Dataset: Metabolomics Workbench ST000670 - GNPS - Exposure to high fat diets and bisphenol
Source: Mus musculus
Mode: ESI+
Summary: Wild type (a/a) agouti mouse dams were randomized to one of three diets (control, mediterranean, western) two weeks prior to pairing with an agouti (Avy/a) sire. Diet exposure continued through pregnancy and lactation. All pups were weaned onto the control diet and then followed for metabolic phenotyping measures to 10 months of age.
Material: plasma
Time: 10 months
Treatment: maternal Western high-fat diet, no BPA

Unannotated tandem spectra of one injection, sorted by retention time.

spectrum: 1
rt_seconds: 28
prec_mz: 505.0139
Mz: [136.9403,187.0986,218.9425,300.9486,308.8468,316.9183,376.9300,395.0472,444.9117,471.1634,475.1951,480.9305,481.1857,505.0158]
abundance: [11,16,6,5,5,9,6,21,6,68,9,9,11,100]

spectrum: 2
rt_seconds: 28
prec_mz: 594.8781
Mz: [136.9403,234.9177,300.9457,316.9185,471.1641,480.9124,480.9362,496.8994,505.0169,505.2780,578.9031,579.3467,579.3642,594.8698]
abundance: [18,17,17,39,46,18,22,22,100,19,22,54,20,37]

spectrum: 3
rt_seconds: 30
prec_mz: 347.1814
Mz: [128.9623,141.0964,166.9516,170.0240,259.0435,264.9792,277.0844,277.1158,277.1624,277.2009,287.0017,303.0310,329.2156,347.1828]
abundance: [3,2,7,2,3,5,43,10,6,2,3,18,3,100]

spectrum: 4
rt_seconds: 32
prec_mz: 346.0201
Mz: [115.1232,140.9996,141.1023,143.0135,160.9867,171.0052,172.9891,232.0538,266.1534,276.0545,286.0028,302.0316,328.0060,346.0204]
abundance: [6,6,7,4,5,6,4,4,21,4,6,43,5,100]

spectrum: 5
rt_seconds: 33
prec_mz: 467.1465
Mz: [368.8610,415.2133,437.1942,445.2411,467.1402]
abundance: [2,12,100,13,8]

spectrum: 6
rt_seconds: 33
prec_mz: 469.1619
Mz: [136.9444,144.9272,303.1175,394.0820,406.9560,406.9814,415.2211,437.1922,437.2380,445.2444,467.1480,467.1796,469.1634]
abundance: [6,2,3,7,5,3,17,100,3,17,18,5,81]

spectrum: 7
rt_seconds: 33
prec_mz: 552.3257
Mz: [184.0734,453.1684,454.1719,469.1610,473.2641,521.1887,521.3093,534.3126,552.3276]
abundance: [6,10,100,3,37,3,69,4,16]

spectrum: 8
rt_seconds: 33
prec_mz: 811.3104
Mz: [425.1370,437.1923,439.1939,453.1661,454.1759,473.2659,521.3080,552.1534,552.3345,811.3109]
abundance: [88,7,3,46,100,19,38,8,18,17]

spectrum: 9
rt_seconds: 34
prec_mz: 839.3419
Mz: [425.1369,453.1694,839.3436]
abundance: [27,100,12]

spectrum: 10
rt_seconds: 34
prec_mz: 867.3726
Mz: [451.7252,453.1683,454.0609,454.2469,454.3845,454.4130,454.7246,454.8831,867.3721]
abundance: [3,100,4,4,3,2,4,3,23]

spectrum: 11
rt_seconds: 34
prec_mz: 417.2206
Mz: [119.0854,120.0881,121.0921,135.0785,136.0835,137.0852,175.1484,176.8802,193.1605,211.1690,228.1922,282.1418,283.1421,417.2161]
abundance: [100,56,16,12,5,3,4,3,4,3,8,4,6,64]

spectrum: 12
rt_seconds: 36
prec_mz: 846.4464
Mz: [119.0855,135.0801,281.1385,415.2111,432.2378,846.4436]
abundance: [11,4,7,100,40,22]

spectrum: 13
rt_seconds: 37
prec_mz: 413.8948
Mz: [102.1397,119.0881,294.9260,295.1127,397.2048]
abundance: [8,25,4,4,100]

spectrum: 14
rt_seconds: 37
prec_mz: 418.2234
Mz: [115.0512,117.0765,119.0846,120.0887,121.0903,135.0799,136.0867,298.1312,397.2022,414.2171,418.2190]
abundance: [6,6,90,53,23,5,6,3,20,44,100]

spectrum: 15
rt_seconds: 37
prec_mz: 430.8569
Mz: [119.0849,120.0883,133.0643,133.0832,135.0793,279.1196,297.1356,402.1870,413.1982,414.2138,414.2238,415.2158,418.2187,418.2481]
abundance: [20,10,100,14,26,16,29,10,10,10,10,26,94,19]

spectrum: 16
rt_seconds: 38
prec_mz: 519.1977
Mz: [119.0863,135.0807,136.0847,282.1430,283.1485,416.2213,417.2185,434.2458,437.1931,453.1639,519.1929]
abundance: [2,4,5,4,4,3,100,10,73,2,10]

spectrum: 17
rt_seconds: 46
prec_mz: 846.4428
Mz: [119.0862,135.0808,281.1397,415.2140,432.2411,846.4472]
abundance: [9,2,6,100,27,11]

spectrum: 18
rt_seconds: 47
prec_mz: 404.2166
Mz: [175.0154,227.0466,231.0785,275.0692,331.1317,387.1951,404.2201]
abundance: [19,2,4,7,70,100,3]

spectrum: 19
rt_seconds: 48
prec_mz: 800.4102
Mz: [119.0847,281.1394,313.1204,369.1833,386.2095,415.2129,432.2373,498.1489,557.1663,616.1781,676.2389,800.4199]
abundance: [6,4,5,24,12,44,14,4,24,100,7,8]

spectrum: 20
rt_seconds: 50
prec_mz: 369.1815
Mz: [55.0560,83.0503,133.0633,147.1176,175.0146,187.1135,227.0450,247.0766,257.0585,285.2213,303.1446,303.2324,313.1202,369.1823]
abundance: [2,9,4,2,11,2,3,3,12,5,3,30,100,52]

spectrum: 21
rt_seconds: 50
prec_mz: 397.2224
Mz: [119.0863,133.0644,135.0826,175.0137,227.0467,257.0591,313.1201,369.1827,386.2115]
abundance: [24,4,2,4,3,12,100,81,10]

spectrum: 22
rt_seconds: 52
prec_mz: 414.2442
Mz: [107.0855,119.0854,129.0533,133.0646,135.0797,159.1161,199.1107,207.1019,217.1230,247.1321,263.1282,313.1218,369.1811,397.2018]
abundance: [4,100,4,6,21,3,3,3,3,5,24,15,12,68]

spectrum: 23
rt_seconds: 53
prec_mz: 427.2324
Mz: [59.0625,119.0857,133.0646,135.0799,281.1390,415.2126,427.2369]
abundance: [6,12,5,7,8,100,11]

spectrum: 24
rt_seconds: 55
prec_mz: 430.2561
Mz: [119.0877,133.0644,251.1282,263.1276,279.1252,385.2024,395.1839,413.1978,430.2615]
abundance: [3,100,60,4,9,7,2,13,41]

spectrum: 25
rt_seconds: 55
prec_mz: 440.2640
Mz: [133.0646,180.9798,198.9903,251.1293,279.1216,311.1172,385.2024,413.1948,423.2430,423.3054,430.2160,430.2587,430.3290,440.2664]
abundance: [40,28,82,99,23,22,37,35,48,20,28,100,17,57]

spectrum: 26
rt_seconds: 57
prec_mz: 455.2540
Mz: [59.0626,263.1293,397.2013,442.2590,442.3403,453.7264,455.2534]
abundance: [38,10,20,100,4,6,97]

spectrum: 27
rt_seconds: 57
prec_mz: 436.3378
Mz: [223.1682,249.1852,251.1308,323.2708,350.0983,359.2939,373.3104,383.2984,400.0090,401.3015,406.1660,419.3200,423.1569,436.3398]
abundance: [7,2,4,3,6,3,3,8,2,5,6,10,100,11]

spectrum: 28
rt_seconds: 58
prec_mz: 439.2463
Mz: [119.0853,133.0639,239.1852,261.1116,383.2812,383.2986,401.3029,406.1664,419.3188,423.1556,436.1558,436.1768,436.3467,439.2492]
abundance: [33,6,7,16,5,9,15,11,35,100,21,6,23,17]

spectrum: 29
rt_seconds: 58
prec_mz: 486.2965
Mz: [88.1137,119.0863,135.0783,184.0769,427.2157,439.1662,439.2030,469.2561,472.1357,472.1841,472.2508,472.2762,472.3065,486.2984]
abundance: [50,5,6,5,14,5,18,9,20,8,6,21,9,100]

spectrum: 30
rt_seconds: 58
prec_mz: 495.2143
Mz: [87.1096,125.0000,184.0728,185.0759,378.3423,435.1577,435.1844,437.1998,439.1966,486.2182,486.2640,486.2993,486.3655,495.2148]
abundance: [1,1,12,3,1,6,1,1,1,1,3,16,1,100]
